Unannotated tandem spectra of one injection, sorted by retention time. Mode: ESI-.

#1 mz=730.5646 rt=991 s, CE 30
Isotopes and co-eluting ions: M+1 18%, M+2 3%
121.0294 82
281.2486 854
282.2519 999
283.2549 411
447.3091 40
465.3179 79
466.3218 70
608.5634 43
730.5666 202

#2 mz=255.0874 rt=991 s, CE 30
87.0083 999

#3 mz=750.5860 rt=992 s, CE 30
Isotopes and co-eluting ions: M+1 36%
141.0168 999
564.8173 110

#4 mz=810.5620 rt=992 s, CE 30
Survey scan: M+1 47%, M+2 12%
281.2485 999
282.2515 57
446.3049 41
464.3149 79
728.5600 229

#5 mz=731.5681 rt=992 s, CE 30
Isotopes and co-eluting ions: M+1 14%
121.0294 138
281.2486 644
282.2520 999
283.2552 681
284.2580 213
448.3121 54
465.3143 55
466.3219 81
467.3237 69
609.5705 93
731.5707 215

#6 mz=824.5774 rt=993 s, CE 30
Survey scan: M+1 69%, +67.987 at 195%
171.1031 302
215.0924 999
258.9272 191
279.2331 461
281.2505 908
417.4498 210
728.5621 270
742.5742 370

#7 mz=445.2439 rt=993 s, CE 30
59.0137 999
67.2110 204
82.2379 183
97.0660 255
113.0612 171
243.5154 201

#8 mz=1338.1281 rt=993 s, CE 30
281.2486 999
282.2518 286
464.3156 68
465.3167 54
728.5607 241
729.5631 220

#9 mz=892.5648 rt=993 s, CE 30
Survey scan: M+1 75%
97.8858 53
281.2484 999
449.6962 56
464.7296 56
608.5621 407
728.5614 381
863.2770 61

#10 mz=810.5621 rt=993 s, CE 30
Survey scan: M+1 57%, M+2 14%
160.1981 46
281.2486 999
281.2849 62
282.2518 865
283.2551 332
330.2525 50
448.3082 59
464.3199 48
465.3167 48
466.3247 72
541.1748 43
730.5659 411

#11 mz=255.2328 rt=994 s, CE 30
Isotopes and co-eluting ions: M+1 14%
87.0085 7
255.2325 999

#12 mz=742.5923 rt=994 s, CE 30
279.2330 999
280.2375 63
281.2487 880
282.2526 70
293.2498 62
460.3243 44
478.3305 70
480.3432 98

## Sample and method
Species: Caenorhabditis elegans
Acquired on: Thermo Orbitrap ID-X Tribrid
Sample: genotype: osm-8(dr170) mutant; method: negative mode lipidomics, C18; time: day 1 adult; material: whole worms (day 1 adults); medium: NGM plates with OP50, 51 mM NaCl; sample source: C.Elegans tissue
Dataset: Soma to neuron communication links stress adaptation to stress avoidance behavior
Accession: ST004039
